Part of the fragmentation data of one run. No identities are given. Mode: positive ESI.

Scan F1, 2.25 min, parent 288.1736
Very strong: [229.0969, 288.1752]
Strong: [156.0824, 183.0924]
Medium: [157.0867, 168.0789, 169.1051, 184.0938, 185.1107, 255.1467]

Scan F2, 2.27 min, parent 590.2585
Very strong: [590.2587]
Medium: [110.0721, 303.1473, 397.1867]
Weak: [136.0761, 199.0724, 425.1739, 587.3370, 587.6177, 587.9490]

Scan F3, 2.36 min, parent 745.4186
Very strong: [745.4213]
Weak: [215.1413, 225.1257, 243.1361, 248.1276, 253.1708, 371.2412, 399.2364, 617.3605, 728.3867]

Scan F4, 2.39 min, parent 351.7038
Very strong: [351.7040]
Strong: [308.1856]
Medium: [86.0964, 120.0795, 157.0988, 169.1367, 185.0950, 192.1208, 255.1478, 272.1740]

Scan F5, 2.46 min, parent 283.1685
Very strong: [283.1687]
Medium: [223.1492]
Weak: [121.0925, 171.1422, 177.0590, 187.0996, 233.0733, 247.1559, 265.1590, 265.2589]

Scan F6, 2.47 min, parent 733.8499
Very strong: [387.1523]
Strong: [227.0690, 316.1164, 349.2114, 486.2249, 730.3594]
Medium: [226.1176, 487.2235, 729.8789, 731.9289]

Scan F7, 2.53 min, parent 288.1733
Very strong: [156.0808, 229.0986, 288.1713]
Strong: [183.0914]
Medium: [114.0911, 115.9912, 130.0750, 168.0832, 183.0612, 229.1912]

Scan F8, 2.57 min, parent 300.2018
Very strong: [300.2021]
Strong: [193.1425]
Medium: [84.0446, 102.0897, 123.1163, 143.1197, 202.1103, 216.1236, 241.0817, 287.9074]

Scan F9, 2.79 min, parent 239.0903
Very strong: [239.0932]
Medium: [176.0748, 221.1418, 229.1220]
Weak: [131.0020, 176.0269, 180.0962, 181.0429, 189.0722, 214.8800]

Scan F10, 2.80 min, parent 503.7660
Very strong: [503.7681]
Medium: [86.0973, 102.0556, 110.0734, 136.0753, 334.1880, 337.6830, 346.1525, 501.2556, 501.2931]

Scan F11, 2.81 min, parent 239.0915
Very strong: [239.0901]
Medium: [133.0909, 229.8493]
Weak: [128.9882, 133.0442, 136.0621, 147.0806, 175.1491, 177.0294, 193.1302]

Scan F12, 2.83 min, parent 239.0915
Very strong: [239.0900]
Medium: [120.0823, 137.0963, 158.0125, 207.1198]
Weak: [127.1136, 133.0329, 158.9841, 196.1381, 201.0307]

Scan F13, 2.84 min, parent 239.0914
Very strong: [239.0926]
Strong: [192.1022]
Medium: [109.1046, 120.0785, 163.1226, 167.1099, 176.1325, 197.0988, 216.0554, 216.1508]

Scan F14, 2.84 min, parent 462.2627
Very strong: [86.0976, 129.1029]
Strong: [308.0921, 325.2290, 400.2234, 448.2546]
Medium: [120.0792, 339.2218, 355.1503, 449.5333]

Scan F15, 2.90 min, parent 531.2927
Very strong: [531.2941]
Medium: [86.0987, 172.1171, 213.1245, 245.1004, 528.2651, 529.3029]
Weak: [301.1885, 358.1852, 515.2889]

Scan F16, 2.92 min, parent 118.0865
Very strong: [118.0859]
Weak: [118.1242]

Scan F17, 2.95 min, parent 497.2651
Very strong: [389.1927, 403.2331, 442.2808, 488.7629, 497.2638]
Strong: [104.0565, 161.0744, 255.1453, 371.1778, 488.2677]

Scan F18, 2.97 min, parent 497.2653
Very strong: [442.2761, 488.2632]
Strong: [86.0945, 129.1018, 189.0738, 272.1064]
Medium: [371.1778, 475.2399, 488.7616, 495.2501]

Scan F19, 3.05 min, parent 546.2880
Very strong: [543.8061, 544.3058]
Strong: [86.0963, 546.2912]
Medium: [157.0937, 470.7423, 488.2604, 513.5353, 541.7871, 542.0427]

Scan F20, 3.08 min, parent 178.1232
Very strong: [178.1270]
Medium: [119.0516, 130.9995, 132.0038, 137.0119, 149.0114, 150.0119]
Weak: [112.9908, 155.0293, 160.9971]

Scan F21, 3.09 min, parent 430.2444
Very strong: [216.1262]
Strong: [84.0801, 123.1165]
Medium: [115.0390, 120.0799, 185.1346, 272.1577, 331.2258, 419.2176, 420.9227]

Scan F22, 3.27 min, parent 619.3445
Very strong: [619.3452]
Medium: [120.0802, 185.0919, 541.0101, 544.2927, 617.3551]
Weak: [167.0839, 217.1144, 427.2325, 617.3154]

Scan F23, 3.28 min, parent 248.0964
Very strong: [248.0977]
Strong: [131.0174]
Medium: [193.1099]
Weak: [115.0421, 132.0113, 132.9582, 144.1004, 174.0571, 188.1342, 229.1530]

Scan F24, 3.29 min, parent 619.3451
Very strong: [619.3412]
Medium: [87.0983, 129.1012, 217.1331, 226.1607, 245.1325, 270.1089, 314.1581, 332.1589, 616.3023]

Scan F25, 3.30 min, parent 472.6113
Very strong: [86.0970, 129.1016, 173.0909]
Strong: [173.1333, 175.1233, 201.0851, 271.1813, 321.6914, 425.2354, 464.6774]

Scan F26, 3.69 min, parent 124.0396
Very strong: [124.0390]
Medium: [123.0570]
Weak: [123.8131, 124.0921]

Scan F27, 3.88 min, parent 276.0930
Very strong: [184.0984, 276.0917]
Strong: [230.0880]
Medium: [202.0566]
Weak: [157.0738, 158.0556, 175.0290, 202.0887, 224.0224, 231.1504]

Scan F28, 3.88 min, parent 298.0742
Very strong: [298.0741]
Medium: [97.0637, 102.0919, 137.1331, 149.1346, 164.0721, 254.0799, 257.2409, 265.8097]
Weak: [181.0664]

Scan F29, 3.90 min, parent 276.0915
Very strong: [276.0951]
Strong: [184.0990, 230.0897]
Medium: [107.0886, 156.0428, 156.0688, 174.0616, 202.0556, 231.0903, 232.0769]

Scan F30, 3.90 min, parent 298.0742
Very strong: [298.0735]
Medium: [296.1633]
Weak: [99.1188, 159.1162, 201.0646, 221.1931, 245.1174, 251.1985, 257.2473, 266.9488]

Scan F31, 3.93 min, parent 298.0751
Very strong: [298.0750]
Medium: [145.0527, 190.0266, 213.1734, 274.0256, 289.1530]
Weak: [89.0577, 151.0318, 257.2541, 278.0860]

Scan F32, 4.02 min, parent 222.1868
Very strong: [222.1887]
Weak: [85.1003, 107.0836, 116.9998, 145.0290, 165.1123, 173.0872, 195.0271, 199.0200, 202.1382]

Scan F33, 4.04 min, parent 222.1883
Very strong: [222.1879]
Medium: [162.9999, 177.0271]
Weak: [156.9827, 163.0423, 166.1231, 169.1092]

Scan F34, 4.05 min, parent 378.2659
Very strong: [378.2649]
Medium: [152.1081]
Weak: [97.0799, 122.0769, 192.1403, 208.1301, 337.2274, 343.7737, 355.1897, 360.2596]

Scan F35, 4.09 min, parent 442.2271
Very strong: [442.2308]
Strong: [424.2179]
Medium: [216.0714, 315.1519]
Weak: [148.1118, 165.0730, 167.0850, 260.1080, 270.0871, 425.2192]

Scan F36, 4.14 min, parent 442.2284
Very strong: [442.2243]
Strong: [424.2124]
Medium: [396.1934, 425.2194]
Weak: [118.0660, 132.0994, 186.1334, 190.1695, 345.1545, 393.8778]

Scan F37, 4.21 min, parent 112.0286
Very strong: [112.0287]
Strong: [99.0191]
Medium: [88.0247, 93.0227, 102.0249]
Weak: [101.9357]

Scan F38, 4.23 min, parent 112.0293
Very strong: [112.0302]
Strong: [93.0200]
Medium: [90.0068, 90.9478, 93.0964, 97.0243, 99.0203, 100.0109]
Weak: [81.0047, 97.0085]

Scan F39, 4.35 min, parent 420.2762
Very strong: [420.2739]
Medium: [194.1184]
Weak: [159.0727, 180.1037, 224.1353, 264.1657, 265.1375, 338.1818, 417.9579, 418.2612]

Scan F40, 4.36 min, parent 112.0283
Very strong: [112.0302]
Medium: [88.0240, 93.0212, 99.0193]
Weak: [84.0156, 97.0045, 97.0244, 100.0169, 103.0227, 106.0120]

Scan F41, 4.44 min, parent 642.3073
Very strong: [624.2906]
Strong: [179.0538, 308.1009, 642.3091]
Medium: [145.0646, 215.1475, 233.0600, 281.2006, 495.2534, 625.2965]

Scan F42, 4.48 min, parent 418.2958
Very strong: [418.2970]
Medium: [337.2010, 339.2223]
Weak: [145.0954, 157.1004, 159.1157, 231.0871, 307.2746, 357.2380, 373.7010]

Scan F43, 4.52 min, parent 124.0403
Very strong: [124.0412]
Weak: [115.9457]

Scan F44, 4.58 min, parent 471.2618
Very strong: [471.2634]
Strong: [137.0462, 317.2154, 453.2562]
Medium: [167.0827, 215.1461, 274.1017, 299.2017]
Weak: [400.0618, 454.2478]

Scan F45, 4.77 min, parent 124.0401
Very strong: [124.0401]
Weak: [78.0368]

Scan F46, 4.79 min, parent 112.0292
Very strong: [112.0295]
Medium: [90.0143, 93.0200]
Weak: [84.0641, 88.0030, 97.0290, 106.0153, 106.0309]

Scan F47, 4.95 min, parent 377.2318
Very strong: [377.2323]
Strong: [375.2082]
Medium: [296.2391, 300.2356, 313.2166, 329.0939]
Weak: [125.0971, 135.1235, 161.0819, 310.1634]

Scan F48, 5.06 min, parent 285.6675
Very strong: [233.1333]
Strong: [215.1219, 224.1263, 242.1393, 251.1444, 260.1483, 272.1622]
Medium: [81.0704, 257.2512, 263.1519]

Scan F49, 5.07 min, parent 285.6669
Very strong: [224.1283, 233.1309]
Strong: [215.1233, 251.1434, 263.1472, 272.1363, 272.1602]
Medium: [242.1341, 245.1387, 251.0969]

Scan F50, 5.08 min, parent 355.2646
Very strong: [355.2647]
Medium: [159.1175, 161.1329, 221.1557, 309.2129]
Weak: [169.1087, 233.1578, 267.2048, 273.1135, 322.1704]

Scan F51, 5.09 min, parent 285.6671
Very strong: [224.1284, 233.1312]
Strong: [251.1414, 272.1575]
Medium: [133.0377, 206.1151, 251.7299, 260.1480, 263.1534, 274.1680]

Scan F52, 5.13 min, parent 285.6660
Very strong: [215.1226, 251.1464]
Strong: [169.0920, 221.9924, 224.1252, 233.1362, 245.2445, 257.2509, 260.7366, 274.1535]

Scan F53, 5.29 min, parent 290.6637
Very strong: [279.1554]
Strong: [270.1505]
Medium: [131.0030, 149.0159, 167.0267, 179.9740, 196.1047, 197.0746, 259.1513, 278.9539]

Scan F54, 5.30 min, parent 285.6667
Very strong: [263.1539, 272.1597]
Strong: [215.1219, 224.1270, 233.1330, 254.1454, 257.2533, 274.1562]
Medium: [196.1104, 260.1462]

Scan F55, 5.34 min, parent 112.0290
Very strong: [112.0290]
Medium: [99.0206]
Weak: [90.0169, 94.0213, 97.9905, 109.0247]

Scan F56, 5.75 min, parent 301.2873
Very strong: [240.2348]
Strong: [301.2848]
Medium: [241.2362, 251.1448]
Weak: [121.0274, 175.0388, 245.1642, 266.2761, 285.2577, 285.2789]

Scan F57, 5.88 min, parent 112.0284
Very strong: [112.0276]
Medium: [90.0212, 93.0203, 97.0223, 102.0257, 108.0289]
Weak: [84.0161, 100.0320]

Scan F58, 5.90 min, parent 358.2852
Very strong: [161.1339, 221.1575, 358.2851]
Strong: [135.1191, 145.1026, 147.1210, 175.1483, 201.1656, 247.1751, 339.2865]

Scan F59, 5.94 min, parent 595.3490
Very strong: [180.1037]
Strong: [303.1742, 595.3486]
Medium: [305.1880, 343.1632]
Weak: [124.0791, 181.1108, 304.1729, 345.1746, 470.2650]

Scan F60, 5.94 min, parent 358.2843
Very strong: [161.1335, 162.1332, 163.1519, 200.0885, 225.0871, 316.1448, 341.2914]
Strong: [291.0994, 321.2213, 337.1036]

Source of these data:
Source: Mus musculus
MS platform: maXis
Study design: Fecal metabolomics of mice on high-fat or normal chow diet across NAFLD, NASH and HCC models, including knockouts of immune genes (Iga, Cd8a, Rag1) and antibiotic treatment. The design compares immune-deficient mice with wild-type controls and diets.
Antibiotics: none
Material: feces
Genotype: Cd8a knockout
Strain: C57Bl/6
Method: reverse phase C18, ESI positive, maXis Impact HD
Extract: ethanol-water (9:1)
Time: 11 months
Health: CD8KO
Treatment: normal chow diet
Project: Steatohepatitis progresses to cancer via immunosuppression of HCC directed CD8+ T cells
